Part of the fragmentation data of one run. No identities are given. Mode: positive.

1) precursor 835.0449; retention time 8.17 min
133.0864:6 199.1699:5 227.2006:100 228.2042:17 255.2293:8 355.0696:5 375.1970:3 824.5459:5 832.5637:24 833.0645:25 835.0432:36

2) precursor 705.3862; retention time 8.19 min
122.1121:3 133.0849:4 151.1088:3 164.0082:3 195.0258:3 227.1972:6 237.0707:4 239.0898:8 266.1057:4 287.2242:3 361.2680:3 365.1383:4 449.2653:4 457.3205:4 585.4333:33 586.4348:12 587.4423:3 601.4351:3 604.4434:4 605.4381:3 702.4600:3 705.3828:100

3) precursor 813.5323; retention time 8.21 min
109.1020:4 111.0423:4 133.0866:5 177.1099:5 183.1748:6 227.2014:100 228.2031:19 229.2061:4 255.2346:6 256.2337:4 283.2632:4 284.2643:5 287.1511:5 332.1790:5 802.5267:5 803.0259:4 810.4124:4 810.5513:39 811.0513:48 811.1415:6 811.5546:25 813.5277:44

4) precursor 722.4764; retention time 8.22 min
95.0506:6 133.0895:6 221.1426:6 227.2004:17 228.2046:10 283.1248:6 299.3000:6 439.2042:6 467.3636:6 585.4402:8 625.4831:21 626.5107:6 640.9720:7 642.5134:100 643.5197:45 644.5176:15 645.5203:6 647.4679:24 661.3920:6 714.4828:8 719.4590:10 719.5002:7

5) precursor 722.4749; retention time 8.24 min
133.0861:5 199.1706:4 227.1994:15 228.2034:6 264.0446:4 337.0922:4 483.3589:5 519.3877:4 537.3887:4 598.5075:4 625.4930:15 626.5061:5 642.5124:100 643.5170:39 644.5241:7 647.4757:15 659.9610:4 707.4976:5 713.9896:5 715.5833:4 719.3358:4 720.3644:4

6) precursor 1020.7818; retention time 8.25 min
115.1113:6 117.0908:3 159.1334:2 173.1534:6 174.1565:2 175.1340:3 179.0869:2 231.1942:6 233.1758:3 256.1506:2 289.2380:2 290.2481:2 347.2781:2 423.3296:2 514.7763:2 574.3774:2 881.4713:2 882.4973:2 1003.7415:3 1004.7463:2 1017.0908:2 1020.7761:100

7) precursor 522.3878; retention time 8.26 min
115.1115:21 173.1541:52 214.1556:15 231.1926:24 233.1764:19 241.1978:20 243.1759:27 269.7195:27 272.1964:14 289.2378:18 311.2957:14 510.8918:100 511.3931:55 511.8954:33 512.3951:27 513.3701:78 513.8674:89 514.3746:18 519.4061:60 519.9055:38 520.4098:30 522.3859:80

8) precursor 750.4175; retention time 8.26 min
142.9416:7 173.1525:5 174.1534:5 175.1320:6 183.1754:5 227.2006:20 231.1979:8 233.1721:7 239.0852:5 289.2426:8 585.4382:5 629.4606:57 630.4601:19 649.4803:5 669.5085:7 738.9715:8 743.0638:5 746.9772:8 747.4939:7 747.9882:6 748.4813:5 750.4122:100

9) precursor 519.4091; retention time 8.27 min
115.1117:22 117.0917:9 173.1542:41 214.1566:8 231.1953:18 233.1746:10 243.1756:15 251.1845:7 269.7200:16 272.1957:11 289.2368:8 298.7407:12 299.2423:6 301.2211:8 327.7589:7 510.8918:100 511.3935:60 511.8971:20 513.3708:43 513.8730:25 514.3699:6 519.4037:84

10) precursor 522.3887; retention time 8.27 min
115.1118:20 117.0910:9 173.1537:47 214.1558:12 231.1936:21 233.1753:16 269.7181:13 270.2190:8 272.1968:27 289.2383:8 330.2375:13 510.8912:55 511.3931:84 511.8954:27 512.3969:13 513.3721:71 513.8692:41 514.3743:12 519.4054:43 519.9056:37 520.4069:21 522.3857:100

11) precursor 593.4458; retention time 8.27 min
102.0663:8 155.0965:8 177.1097:8 184.1482:10 199.1692:14 227.1373:7 227.2016:15 387.2090:7 475.2919:7 485.3521:10 524.3568:10 563.1075:8 584.9274:24 585.4285:21 585.9325:21 588.4139:13 590.4188:8 590.9003:8 591.0791:9 591.4243:14 591.8903:19 593.4413:100

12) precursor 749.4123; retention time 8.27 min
142.9384:4 173.1512:8 227.2001:22 228.2013:6 231.1937:3 239.0838:5 243.1158:3 289.2408:3 309.1284:3 382.7308:3 619.4021:3 629.4594:27 630.4678:10 648.4849:5 649.4840:4 669.5053:3 738.4771:3 738.9932:5 739.4786:4 746.9882:6 747.4943:13 749.4098:100

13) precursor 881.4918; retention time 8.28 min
203.1409:5 238.0523:5 254.2198:5 481.3703:5 497.4276:5 592.8931:5 749.4083:8 761.5372:27 762.5358:11 763.5306:6 770.4070:5 779.5505:8 780.5538:19 781.5605:14 782.5573:5 793.4332:11 794.4868:6 795.4475:6 801.5975:6 852.9424:5 878.4287:5 881.4874:100

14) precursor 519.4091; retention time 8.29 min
115.1120:17 117.0917:9 173.1539:41 174.1562:5 175.1329:6 214.1547:11 231.1965:20 233.1746:12 243.1763:8 269.7194:15 272.1982:4 289.2383:5 298.7406:10 299.2439:7 301.2163:6 327.7641:6 510.8936:100 511.3955:72 511.8951:21 513.3695:31 513.8722:28 519.4066:73

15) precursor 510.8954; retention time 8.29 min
115.1122:70 117.0923:23 173.1540:100 175.1341:27 214.1562:29 231.1958:52 233.1727:26 234.1788:13 241.1978:16 243.1762:27 269.7189:37 270.2179:28 272.1972:13 298.7404:25 307.2548:18 347.2786:23 356.7805:13 405.3200:16 407.3086:14 463.3605:16 508.3991:29 510.8930:87

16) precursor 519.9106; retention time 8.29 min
115.1127:27 117.0909:18 173.1543:33 174.1560:6 214.1562:10 231.1953:16 233.1754:6 243.1774:9 269.7205:14 272.1982:8 298.7398:12 301.2180:12 327.7635:7 356.7857:5 510.8921:100 511.3946:57 511.8959:17 512.4002:6 513.3706:33 513.8700:24 514.3750:8 519.9077:33

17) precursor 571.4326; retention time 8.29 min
102.0674:8 124.0822:7 147.1105:7 162.0233:7 177.1154:8 199.1755:9 228.0192:7 231.1612:7 249.1701:7 273.1845:8 321.1977:7 331.1942:7 358.7660:7 375.2995:8 385.3714:13 393.2455:7 562.9197:47 563.4148:16 565.8687:7 568.3046:7 569.3989:11 571.4291:100

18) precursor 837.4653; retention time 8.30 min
107.0899:4 133.0803:4 155.0767:6 189.0885:5 195.1009:5 227.1984:6 240.0966:4 241.0834:4 283.2120:5 319.1664:5 437.2234:5 717.5101:20 718.5182:10 735.5179:8 736.5240:23 737.5247:14 738.5359:5 749.9775:4 757.5566:6 758.5753:6 835.5884:7 837.4608:100

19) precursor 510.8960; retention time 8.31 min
115.1125:35 117.0910:17 173.1540:100 174.1563:12 175.1322:16 185.1344:15 214.1568:17 231.1960:50 232.1960:12 233.1755:27 243.1738:11 251.1857:18 269.7196:35 270.2200:20 289.2352:20 298.7404:20 327.7661:10 429.2814:8 463.3627:8 508.3627:15 509.3775:8 510.8906:70

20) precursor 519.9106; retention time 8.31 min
115.1121:21 117.0929:10 173.1542:46 174.1561:6 175.1342:7 214.1563:9 231.1950:18 233.1766:9 243.1765:8 269.7215:15 270.2208:6 272.1982:10 289.2375:6 298.7411:13 510.8924:100 511.3953:69 511.8969:23 512.4013:8 513.3703:37 513.8708:22 514.3751:6 519.9065:45

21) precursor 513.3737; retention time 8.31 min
115.1117:53 117.0912:45 159.1421:13 173.1547:100 174.1566:19 175.1348:15 185.1347:13 214.1556:16 231.1951:52 232.2016:10 233.1766:29 234.1788:11 251.1883:13 289.2382:24 291.2180:12 309.2285:11 311.2182:10 347.2775:12 429.2806:10 465.3422:10 510.3987:10 511.3933:17

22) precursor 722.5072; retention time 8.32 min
113.0604:10 117.0942:10 121.1059:10 133.0880:16 151.0918:12 155.1411:10 183.1729:16 227.2007:100 228.2063:16 283.2655:18 299.2968:10 309.2846:10 341.2814:10 463.2497:10 524.3706:10 642.5129:10 712.4761:9 713.9897:15 714.4875:12 719.3980:10 719.4830:23 719.8321:10

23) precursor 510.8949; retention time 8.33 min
115.1119:33 117.0922:20 173.1542:100 185.1355:14 211.1701:8 214.1569:29 231.1949:19 232.1985:8 233.1746:14 249.2074:8 269.7197:31 289.2410:15 290.2331:11 291.2167:15 298.7408:23 301.2189:16 327.7569:9 347.2790:16 405.3208:10 429.2832:9 508.3673:11 510.8937:59

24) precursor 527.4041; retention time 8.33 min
115.1126:5 124.0820:5 133.0844:7 181.1309:5 338.2251:5 339.2906:7 340.9950:5 355.7822:5 381.2815:5 392.7489:10 494.4039:5 497.7915:5 518.8917:44 519.3926:14 521.3631:17 521.8677:9 524.3631:50 524.4480:7 524.8616:100 525.3643:43 525.8686:17 527.4026:59

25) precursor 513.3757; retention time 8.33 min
115.1123:44 116.0809:10 117.0907:36 118.9452:10 160.1434:12 173.1536:100 174.1562:27 175.1351:27 185.1328:24 231.1969:50 233.1759:34 234.1784:12 250.2117:14 289.2378:11 291.2152:13 298.7398:13 307.2486:13 347.2837:11 408.3154:11 423.3218:11 429.2876:11 511.3975:12

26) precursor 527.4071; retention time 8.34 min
133.0848:11 135.1209:7 169.1038:7 174.1042:7 222.1414:7 229.1430:12 247.1686:7 339.2870:14 395.2333:8 463.3777:7 518.8909:48 519.3905:40 519.8905:28 520.8796:11 521.3647:31 521.8721:11 524.3607:79 524.8618:67 525.2447:8 525.3634:22 525.8546:13 527.4034:100

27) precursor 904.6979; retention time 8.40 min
89.0674:3 107.9648:4 185.1315:3 256.2462:3 265.1734:3 313.2868:3 324.9176:3 429.4138:4 500.2473:3 501.2439:4 509.9478:3 561.3922:3 793.9825:3 862.3747:3 887.6640:12 890.1702:3 900.5812:3 900.6230:3 901.6040:3 902.4138:3 902.6883:3 904.6923:100

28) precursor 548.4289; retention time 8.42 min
115.1114:19 117.0942:11 145.1230:12 173.1544:29 214.1534:10 223.0895:10 241.1976:17 243.1747:16 269.7264:11 277.2154:13 298.7406:23 301.2190:11 328.2608:12 538.0148:10 539.9136:81 540.4131:47 540.9208:21 541.4080:16 542.3923:18 545.3294:11 546.4306:12 548.4264:100

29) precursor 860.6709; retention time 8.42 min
111.0451:6 133.0862:8 173.1585:6 190.0712:8 197.2338:6 214.1563:8 233.0846:5 241.2285:6 252.2709:6 351.1919:6 385.3811:7 391.2491:5 451.3031:5 579.3008:6 600.4205:6 605.3608:6 664.9763:7 843.6592:7 846.6541:6 857.5240:6 857.6283:6 860.6641:100

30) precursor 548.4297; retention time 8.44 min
115.1128:20 117.0909:10 173.1547:31 214.1550:7 231.1935:13 233.1777:7 269.7181:10 270.2191:5 291.2132:6 298.7396:14 301.2170:6 309.2461:5 385.8158:5 413.2646:5 536.9790:5 539.9120:80 540.4142:37 540.9156:21 542.3917:33 542.8275:5 542.8925:13 548.4257:100

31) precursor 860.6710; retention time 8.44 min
164.0694:8 227.1987:7 241.2162:13 303.1251:7 377.2238:6 406.8247:6 413.2598:12 414.2668:8 429.2450:7 465.3718:5 467.3776:5 469.3315:6 471.2387:8 477.3698:7 489.3561:7 515.8734:9 532.7764:7 542.3088:6 653.4503:6 843.6387:17 858.0890:7 860.6658:100

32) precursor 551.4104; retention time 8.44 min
115.1118:12 117.0912:9 173.1528:40 231.1963:12 233.1736:9 243.1765:13 269.7167:12 272.1991:18 298.7349:10 301.2201:10 330.2414:11 539.9141:70 540.4128:79 540.9167:18 541.4158:14 542.3920:31 542.8934:25 543.3923:21 548.4271:55 548.9290:87 549.4305:41 551.4064:100

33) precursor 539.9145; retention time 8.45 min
115.1116:35 117.0897:12 119.0970:10 173.1525:70 185.1343:10 214.1554:14 231.1958:38 232.1903:9 233.1777:18 243.1745:16 266.2469:17 269.7212:22 270.2202:15 272.2009:19 291.2191:12 298.7398:18 327.7570:17 347.2784:10 484.3366:10 531.5610:10 538.3615:10 539.9114:100

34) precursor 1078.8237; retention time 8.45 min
115.1126:4 117.0923:4 147.1177:2 173.1534:4 189.1486:2 200.8747:2 227.1957:3 231.1942:4 247.2406:2 249.2109:2 347.2860:3 413.2702:3 463.3717:2 476.9095:2 539.4133:2 874.5582:3 917.5516:3 960.5250:2 1036.1134:8 1061.7885:4 1062.8038:4 1078.8147:100

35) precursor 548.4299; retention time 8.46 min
115.1116:9 117.0913:8 173.1539:28 231.1962:7 233.1742:10 243.1776:5 269.7201:9 270.2203:3 272.1984:5 289.2361:5 298.7395:11 301.2203:4 327.7575:4 356.7849:4 405.3177:3 539.9123:79 540.4136:36 540.9147:18 542.3890:18 542.8901:13 543.3890:4 548.4263:100

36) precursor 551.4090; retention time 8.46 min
115.1130:28 117.0919:8 173.1545:29 214.1544:7 231.1931:15 233.1747:10 243.1774:8 269.7202:10 270.2227:10 272.1970:9 298.7394:14 539.9131:51 540.4148:62 540.9144:28 541.4188:8 542.3912:45 542.8926:24 543.3925:10 548.4261:56 548.9269:64 549.4272:29 551.4052:100

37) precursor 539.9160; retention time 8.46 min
115.1119:52 117.0906:20 173.1526:100 175.1332:31 193.1452:13 231.1967:39 233.1742:38 241.1984:21 243.1746:23 250.2046:11 266.2460:11 269.7205:67 270.2197:24 272.1982:15 298.7377:12 299.2421:19 309.2198:10 327.7629:13 347.2726:18 405.3232:25 538.3589:10 539.9139:88

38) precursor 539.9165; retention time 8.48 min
115.1118:41 117.0912:32 173.1540:100 174.1551:17 175.1327:16 185.1330:10 214.1545:15 231.1938:46 233.1755:31 241.2012:16 243.1738:20 251.1862:10 269.7178:45 270.2227:14 272.1962:11 289.2355:14 298.7408:29 299.2401:19 327.7614:12 347.2816:10 405.3177:10 539.9124:86

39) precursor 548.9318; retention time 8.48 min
115.1122:15 117.0913:12 173.1534:44 175.1332:6 214.1563:8 231.1965:15 233.1744:10 243.1757:7 269.7196:16 272.1969:7 289.2369:7 298.7391:11 299.2440:5 327.7617:5 539.9125:100 540.4148:57 540.9160:26 541.4174:6 542.3892:26 542.8917:15 543.3906:6 548.9279:77

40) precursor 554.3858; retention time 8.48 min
115.1124:10 117.0911:4 173.1554:16 185.1336:4 214.1568:5 231.1956:7 243.1746:7 272.1969:4 272.6978:7 301.7211:4 369.2623:4 371.2443:5 542.3919:17 542.8925:30 543.3937:24 543.8975:4 550.9038:66 551.4062:100 551.9081:68 552.4066:29 554.3874:41

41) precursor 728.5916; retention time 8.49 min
133.0896:5 177.1123:10 252.1858:5 255.2291:5 273.1870:6 298.7365:5 301.2676:7 327.2047:6 337.1059:9 338.1115:5 461.2793:5 491.2087:5 491.3233:5 503.3475:5 546.4005:5 570.4701:6 669.4962:5 692.7043:5 711.5613:29 712.5543:11 718.7523:5 728.5887:100

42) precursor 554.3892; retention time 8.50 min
115.1115:9 117.0937:4 173.1543:21 174.1569:8 214.1561:15 231.1928:5 233.1719:4 243.1746:9 272.1967:8 272.7055:6 301.2199:8 301.7180:7 330.2443:4 542.3927:19 542.8926:32 543.3965:21 543.8950:9 550.9058:66 551.4069:100 551.9091:58 552.4103:19 554.3855:43

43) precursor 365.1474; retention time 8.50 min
107.9703:56 137.1314:46 179.0951:56 204.0631:49 243.0922:56 244.1059:61 278.8029:46 300.9950:49 321.9966:54 363.2942:100

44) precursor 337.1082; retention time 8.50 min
139.1104:8 163.1515:7 299.0528:7 321.3181:18 333.7553:6 337.1033:100

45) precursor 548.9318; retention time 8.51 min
115.1127:21 117.0919:10 173.1544:37 174.1570:5 175.1336:6 214.1561:6 231.1957:15 233.1745:8 243.1773:6 269.7196:13 272.1971:6 289.2368:6 298.7401:9 327.7620:8 539.9131:100 540.4150:60 540.9177:25 541.4162:7 542.3902:32 542.8937:16 543.3949:10 548.9292:93

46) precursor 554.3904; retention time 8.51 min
115.1108:5 117.0897:6 173.1546:11 214.1550:14 231.1923:10 243.1752:6 272.1976:5 272.6986:4 301.2207:5 301.7173:5 311.2189:4 330.2345:5 369.2625:5 542.3923:15 542.8943:24 543.3954:15 543.8969:8 550.9055:56 551.4067:100 551.9086:60 552.4062:25 554.3865:47

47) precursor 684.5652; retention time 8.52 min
133.0882:7 169.0730:4 169.1997:4 177.1112:4 196.0714:5 218.1434:4 227.2274:5 249.1879:5 255.2386:5 283.2650:5 291.7133:4 334.7643:4 364.2170:4 485.4008:5 523.3839:4 545.8662:5 667.5405:25 668.5339:24 669.5492:6 682.4944:5 682.5394:5 684.5610:100

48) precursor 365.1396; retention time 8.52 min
109.0991:4 111.1185:4 149.0266:3 167.1423:3 243.1071:4 327.2587:3 363.2914:5 365.1351:100

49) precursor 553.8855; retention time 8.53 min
115.1117:5 173.1538:20 175.1324:3 185.1339:4 214.1555:10 231.1977:6 233.1762:3 243.1761:9 272.1956:5 301.2180:6 301.7233:3 330.2374:4 542.3899:13 542.8906:18 543.3929:12 543.8956:4 550.9048:100 551.4067:85 551.9061:37 553.8834:42

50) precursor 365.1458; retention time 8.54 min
113.0993:54 125.0962:56 151.0942:100 243.0993:87 296.0928:54 363.2746:56

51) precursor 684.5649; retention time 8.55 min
133.0865:10 177.1120:8 201.1566:6 207.1418:6 243.9505:7 245.1400:10 257.2562:7 271.2099:7 284.8807:7 346.2097:8 374.3180:7 383.2484:8 415.2534:8 461.2705:9 546.0052:7 664.0642:8 667.5362:39 668.5345:12 669.5191:9 682.4509:8 682.5627:9 684.5649:100

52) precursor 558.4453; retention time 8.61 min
117.0920:21 187.0599:10 198.1395:11 221.1575:10 231.2076:9 254.1945:10 279.2012:11 280.1854:11 291.2310:13 311.3053:10 337.0980:11 339.2166:11 365.2140:10 387.2482:10 482.1818:12 493.3596:12 499.3007:11 521.4583:8 523.4194:11 555.3930:7 556.4377:10 558.4384:100

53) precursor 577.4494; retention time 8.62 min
115.1137:5 117.0916:7 173.1544:20 174.1577:4 175.1353:3 227.1937:3 231.1960:8 243.1796:3 269.7172:7 331.2628:3 347.2816:3 385.7998:3 568.9333:34 569.4353:22 569.9380:11 570.4338:8 571.4081:9 571.9084:6 572.4192:5 572.9126:3 575.4254:3 577.4464:100

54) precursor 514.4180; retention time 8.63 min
129.0562:8 134.9376:6 159.0557:8 167.1215:8 171.1160:8 178.1198:8 193.1215:6 195.1230:6 235.1958:7 239.1547:7 257.2274:6 264.2644:8 271.2294:6 299.2588:6 344.1852:6 366.8241:6 466.8509:7 496.9488:7 497.3699:7 511.3521:8 512.7495:5 514.4152:100

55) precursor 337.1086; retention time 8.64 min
107.9701:4 125.0938:3 237.1451:4 276.7845:3 297.0958:3 335.1641:3 337.1049:100

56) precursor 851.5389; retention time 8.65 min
116.0851:4 117.0941:8 133.0871:6 199.1670:7 211.2075:6 227.2009:29 228.2023:7 255.2310:42 256.2372:8 283.2684:6 481.2493:5 807.5126:6 808.0019:13 808.4996:5 841.0485:4 847.0831:6 847.5844:11 848.0805:12 848.5897:7 849.0612:47 849.5574:27 851.5352:100

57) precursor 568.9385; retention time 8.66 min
115.1124:34 117.0924:29 173.1542:100 174.1599:16 175.1315:19 214.1558:23 231.1964:30 233.1757:25 241.1989:23 243.1759:20 251.1928:11 269.7198:33 270.2184:28 272.2010:12 289.2380:18 291.2170:17 298.7395:42 299.2440:14 328.2589:10 347.2779:10 405.3204:10 568.9341:99

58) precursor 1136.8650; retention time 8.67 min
115.1139:9 116.1173:3 117.0925:3 173.1521:5 233.1757:3 255.2288:3 312.0388:3 348.2731:3 477.1351:3 541.3367:3 556.2357:3 563.8058:3 597.2870:3 652.9113:3 671.4671:4 692.0809:3 762.3326:3 1022.1769:3 1095.9708:3 1120.8380:4 1131.7878:3 1136.8597:100

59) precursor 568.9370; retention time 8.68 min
115.1120:28 117.0910:17 173.1539:88 174.1564:10 175.1336:8 214.1556:6 231.1949:35 233.1745:21 241.2003:10 243.1758:17 269.7192:38 270.2224:13 272.1959:15 289.2397:12 298.7414:19 299.2429:10 301.2186:7 327.7602:11 328.2648:6 347.2784:11 405.3218:7 568.9341:100

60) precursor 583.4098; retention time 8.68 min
115.1127:8 117.0912:4 173.1535:12 214.1566:11 231.1963:6 233.1733:4 243.1771:15 272.1964:4 272.6992:4 301.2202:4 301.7197:4 330.2388:4 429.2812:5 571.4120:19 571.9129:15 572.4163:8 572.9156:4 579.9254:64 580.4263:100 580.9282:59 581.4301:29 583.4062:49

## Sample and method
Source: Homo sapiens
Instrument: maXis
Study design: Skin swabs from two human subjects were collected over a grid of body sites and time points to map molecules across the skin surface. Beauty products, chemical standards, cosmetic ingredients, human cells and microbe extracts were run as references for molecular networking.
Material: skin swab
Dataset: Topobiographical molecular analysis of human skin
